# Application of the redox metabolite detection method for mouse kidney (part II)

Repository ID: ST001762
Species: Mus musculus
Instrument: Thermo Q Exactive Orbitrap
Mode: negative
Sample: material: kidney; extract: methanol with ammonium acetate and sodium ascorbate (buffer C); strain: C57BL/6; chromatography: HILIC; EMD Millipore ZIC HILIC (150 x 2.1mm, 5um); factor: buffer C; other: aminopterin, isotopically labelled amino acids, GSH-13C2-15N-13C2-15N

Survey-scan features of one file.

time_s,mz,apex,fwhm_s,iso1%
284,180.016,1.0e5,21,-
284,142.051,8.9e4,13,-
284,538.087,8.1e4,15,39
284,392.077,7.8e4,15,-
284,190.072,7.2e4,21,-
285,164.058,1.2e5,15,-
285,492.094,8.5e4,13,33
285,187.098,7.7e4,7,-
285,221.155,7.1e4,7,-
287,178.018,6.7e5,28,-
287,279.039,4.4e5,22,-
287,103.999,2.8e5,129,-
287,410.088,2.7e5,13,11
287,417.097,1.8e5,14,-
287,321.011,1.6e5,20,-
287,125.900,1.1e5,21,-
287,131.024,1.0e5,30,-
287,194.869,8.7e4,37,-
287,658.168,8.7e4,14,-
287,337.151,8.6e4,18,-
287,126.056,7.5e4,25,-
287,250.021,7.3e4,4,-
287,422.088,7.1e4,9,-
288,76.970,7.7e5,215,-
288,111.009,7.0e5,6,-
288,115.004,3.8e5,33,-
288,196.029,2.8e5,22,-
288,297.047,1.2e5,22,-
289,448.104,8.2e4,16,10
290,415.100,3.5e5,28,-
290,105.019,1.2e5,139,-
290,365.047,9.0e4,10,-
290,386.983,8.9e4,9,-
291,250.145,1.1e5,9,-
291,114.936,2.6e5,84,-
291,488.135,2.1e5,18,-
291,147.045,2.0e5,24,-
291,281.036,1.6e5,21,-
291,417.079,1.4e5,14,-
291,235.170,1.4e5,5,-
291,417.065,1.3e5,13,-
291,213.186,1.3e5,59,-
291,156.030,1.1e5,43,-
291,506.108,9.4e4,6,-
291,125.024,8.0e4,19,-
291,219.051,7.4e4,9,-
292,266.047,2.2e5,18,-
292,149.097,9.6e4,6,-
292,100.004,9.2e4,25,-
292,371.009,8.4e4,17,-
292,299.020,7.2e4,10,-
292,227.072,7.2e4,4,-
294,262.039,6.1e5,27,-
294,281.018,4.8e5,19,10
294,305.037,3.5e5,21,11
294,105.936,2.8e5,176,-
294,185.112,2.7e5,193,-
294,408.142,2.7e5,19,-
294,327.045,2.6e5,13,-
294,509.114,1.7e5,13,-
294,110.025,1.6e5,15,-
294,496.115,1.1e5,13,-
294,173.095,9.2e4,10,-
294,81.022,7.3e4,12,-
295,435.090,6.2e5,22,22
295,168.030,3.0e5,41,-
295,123.902,2.9e5,179,-
295,309.034,2.4e5,18,-
295,90.971,1.5e5,161,-
295,245.067,9.5e4,7,-
295,532.064,8.0e4,10,-
297,124.040,4.1e5,43,-
297,112.017,2.5e5,25,-
297,137.941,2.2e5,127,-
297,413.084,2.2e5,31,-
297,531.095,1.1e5,4,-
297,172.062,1.0e5,6,-
297,138.942,9.8e4,6,-
297,125.900,9.2e4,10,-
297,253.130,8.1e4,6,-
297,425.014,7.9e4,9,-
297,250.060,7.8e4,6,-
297,454.066,7.2e4,10,-
298,244.028,5.4e5,25,-
298,96.977,3.9e5,52,-
298,411.123,2.4e5,23,24
298,113.024,2.4e5,22,-
298,516.091,2.2e5,18,24
298,513.086,2.1e5,21,-
298,255.032,1.8e5,4,-
298,328.046,1.6e5,12,-
298,200.174,9.7e4,9,-
298,128.997,9.5e4,12,-
298,185.155,8.8e4,9,-
298,296.100,8.2e4,22,-
300,336.073,3.9e5,29,-
300,496.104,1.6e5,16,-
300,289.068,1.1e5,6,-
300,432.089,9.4e4,4,-
300,193.024,9.1e4,10,-
300,250.064,7.1e4,6,-
301,250.028,3.5e5,6,-
301,443.108,2.3e5,12,-
301,93.035,2.2e5,208,-
301,114.020,1.9e5,27,-
301,105.019,1.5e5,13,-
301,245.982,1.2e5,9,-
301,269.067,9.5e4,4,-
301,508.075,7.2e4,4,-
303,155.054,5.6e5,37,-
303,188.039,1.6e5,19,-
303,333.094,1.4e5,11,7
303,96.985,1.0e5,105,-
303,224.083,8.4e4,4,-
303,223.028,7.7e4,6,-
304,245.078,3.8e5,15,-
304,337.076,7.3e4,16,-
304,95.980,5.7e5,154,-
304,110.061,5.4e5,41,10
304,450.084,4.5e5,29,-
304,379.101,2.7e5,11,-
304,72.993,1.8e5,38,-
304,136.040,1.7e5,38,-
304,401.083,1.5e5,13,-
304,289.050,1.4e5,19,-
304,431.587,1.2e5,4,-
304,351.051,1.2e5,12,-
304,160.949,1.0e5,7,-
304,341.080,8.5e4,10,-
306,254.010,3.6e5,29,-
306,201.058,2.5e5,15,-
306,305.959,2.2e5,19,-
306,157.087,1.3e5,10,-
306,251.103,1.0e5,4,-
306,199.012,8.8e4,6,-
306,96.970,8.6e4,6,-
306,254.016,7.3e4,4,-
307,250.053,3.9e5,31,-
307,440.051,2.2e5,34,-
307,198.041,1.6e5,34,-
307,350.053,8.2e4,7,-
307,241.145,7.9e4,10,-
309,216.051,5.3e5,41,-
309,168.082,2.8e5,212,-
309,200.041,2.5e5,26,-
309,272.021,1.5e5,16,-
309,98.025,1.5e5,32,-
309,234.024,1.4e5,10,-
309,387.018,1.0e5,4,-
309,221.020,9.4e4,4,-
309,340.970,7.8e4,10,-
309,236.105,7.6e4,4,-
310,503.080,5.9e5,28,27
310,450.052,4.4e5,36,-
310,92.051,3.4e5,37,-
310,250.057,1.3e5,4,-
310,324.094,1.2e5,29,-
310,392.048,1.2e5,4,-
310,263.023,1.0e5,24,-
310,283.069,8.7e4,6,-
310,220.147,8.1e4,4,-
312,344.036,1.6e5,28,-
312,258.921,7.4e4,4,-
313,408.060,5.6e5,19,-
313,146.046,3.9e5,44,-
313,219.045,3.7e5,28,-
313,263.041,3.7e5,26,4
313,172.987,3.4e5,26,-
313,245.114,1.6e5,22,-
313,509.071,1.6e5,14,13
313,449.056,1.3e5,22,-
313,451.087,1.0e5,6,-
313,314.197,1.0e5,7,-
313,349.041,8.8e4,6,-
313,251.103,8.3e4,4,-
313,270.134,8.1e4,6,-
313,451.054,7.5e4,4,-
313,457.077,7.3e4,3,-
313,414.072,7.2e4,6,-
313,412.056,7.2e4,4,-
314,354.013,2.2e5,24,-
314,254.046,1.4e5,11,-
314,136.028,4.0e5,18,-
314,337.016,1.5e5,10,-
314,212.980,1.4e5,10,-
314,464.048,1.1e5,9,-
314,254.220,8.6e4,6,-
314,276.018,7.8e4,4,-
316,343.069,3.1e5,10,-
316,523.067,2.2e5,28,-
316,338.972,1.9e5,25,-
316,224.000,1.8e5,19,-
316,179.056,1.7e5,9,-
316,309.025,1.5e5,7,-
316,459.601,1.1e5,18,-
316,409.063,1.0e5,15,-
316,250.144,9.4e4,9,-
316,269.125,9.4e4,4,-
316,227.072,8.7e4,4,-
316,248.023,8.7e4,9,-
